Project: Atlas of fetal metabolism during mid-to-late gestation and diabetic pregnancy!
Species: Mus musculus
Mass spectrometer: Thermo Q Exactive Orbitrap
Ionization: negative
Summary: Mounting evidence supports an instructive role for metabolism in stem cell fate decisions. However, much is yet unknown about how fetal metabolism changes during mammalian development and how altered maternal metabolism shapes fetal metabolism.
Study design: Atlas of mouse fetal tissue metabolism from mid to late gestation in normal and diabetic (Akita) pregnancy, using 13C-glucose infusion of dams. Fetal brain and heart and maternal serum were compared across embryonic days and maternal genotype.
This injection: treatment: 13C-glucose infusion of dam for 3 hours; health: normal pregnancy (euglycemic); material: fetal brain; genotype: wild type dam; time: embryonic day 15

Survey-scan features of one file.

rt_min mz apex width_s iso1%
0.16 182.9969 3.1e4 17 -
0.27 182.9372 1.0e5 14 -
0.38 182.9872 8.9e4 34 -
0.50 167.0523 2.2e4 31 -
0.55 182.9357 1.1e5 38 -
0.61 182.8984 1.0e5 34 -
0.67 183.0313 3.9e4 20 -
0.84 182.9955 3.2e4 64 -
0.89 185.0263 3.4e4 44 -
1.01 166.0755 3.1e4 51 -
1.01 166.0313 2.8e4 27 -
1.06 182.8960 1.2e5 17 -
1.06 184.9367 1.7e4 65 -
1.06 94.9915 1.3e4 44 -
1.06 94.9549 1.3e4 31 -
1.12 182.9375 1.0e5 27 -
1.12 182.9302 3.9e4 62 -
1.18 106.9422 1.6e4 30 -
1.18 173.9563 1.5e4 65 -
1.18 103.9187 1.3e4 24 -
1.23 79.9555 3.3e4 37 -
1.40 857.5159 2.3e5 18 56
1.40 832.5108 1.7e5 15 -
1.40 865.4996 1.4e5 12 -
1.40 806.4954 1.3e5 18 52
1.40 182.8971 1.2e5 42 -
1.40 808.5089 9.6e4 12 -
1.40 416.7595 7.2e4 12 -
1.40 760.5151 6.9e4 12 -
1.44 470.2554 2.3e5 21 -
1.44 772.5256 2.0e5 17 72
1.44 722.5112 1.9e5 21 62
1.44 121.3209 1.5e5 21 -
1.44 546.9435 1.1e5 17 -
1.44 649.1228 1.1e5 21 -
1.44 760.4883 1.1e5 26 -
1.44 485.4245 1.0e5 9 -
1.44 547.1362 8.9e4 20 -
1.44 367.3569 8.8e4 21 -
1.44 716.5207 8.6e4 32 -
1.44 93.6180 7.2e4 20 -
1.44 428.2067 7.0e4 14 -
1.44 736.4889 6.6e4 35 -
1.44 486.5744 5.9e4 14 -
1.44 381.3725 5.7e4 21 -
1.44 136.8213 4.5e4 14 -
1.49 305.2471 1.6e5 23 -
1.49 469.2477 1.5e5 17 -
1.49 309.2788 1.3e5 20 -
1.49 896.5966 1.2e5 26 -
1.49 90.9517 9.9e4 20 -
1.49 329.2477 9.1e4 17 -
1.49 295.2633 8.6e4 21 -
1.49 671.4567 8.5e4 29 -
1.49 297.2789 8.3e4 23 -
1.49 359.1441 7.5e4 21 -
1.49 564.3425 7.1e4 24 -
1.49 555.2707 6.8e4 23 -
1.49 373.2583 6.1e4 29 -
1.49 806.5879 6.0e4 29 -
1.49 309.1716 5.6e4 35 -
1.49 362.2360 5.6e4 21 -
1.49 87.8363 4.9e4 20 -
1.49 121.5718 4.9e4 14 -
1.54 814.5208 2.3e5 29 41
1.54 298.2376 2.0e5 23 -
1.54 433.1541 1.8e5 23 44
1.54 894.5824 1.8e5 35 60
1.54 326.2689 1.7e5 20 -
1.54 91.1759 1.5e5 35 -
1.54 485.5550 1.4e5 30 -
1.54 400.3049 1.4e5 26 29
1.54 739.4937 1.4e5 18 -
1.54 368.2614 1.4e5 30 38
1.54 267.0914 1.3e5 15 -
1.54 308.2947 1.3e5 29 -
1.54 449.1160 1.3e5 18 -
1.54 356.2794 1.2e5 24 -
1.54 789.5157 1.2e5 30 -
1.54 227.1532 1.2e5 12 -
1.54 88.1727 1.2e5 29 -
1.54 270.2068 1.0e5 15 -
1.54 88.0599 1.0e5 38 -
1.54 776.5434 9.9e4 24 -
1.54 448.8964 9.0e4 15 -
1.54 838.5215 8.8e4 26 -
1.54 307.2634 8.1e4 20 -
1.54 70.8159 7.9e4 26 -
1.54 295.1227 7.9e4 18 -
1.54 485.3490 7.2e4 17 -
1.54 804.5736 7.2e4 32 -
1.54 547.1489 7.1e4 30 -
1.54 335.1858 6.3e4 20 -
1.54 313.2373 6.2e4 26 -
1.54 341.1776 6.1e4 24 -
1.54 84.9465 5.8e4 24 -
1.54 800.5598 5.8e4 26 -
1.54 251.2007 5.4e4 21 -
1.54 85.1704 5.3e4 32 -
1.54 890.5519 5.0e4 32 -
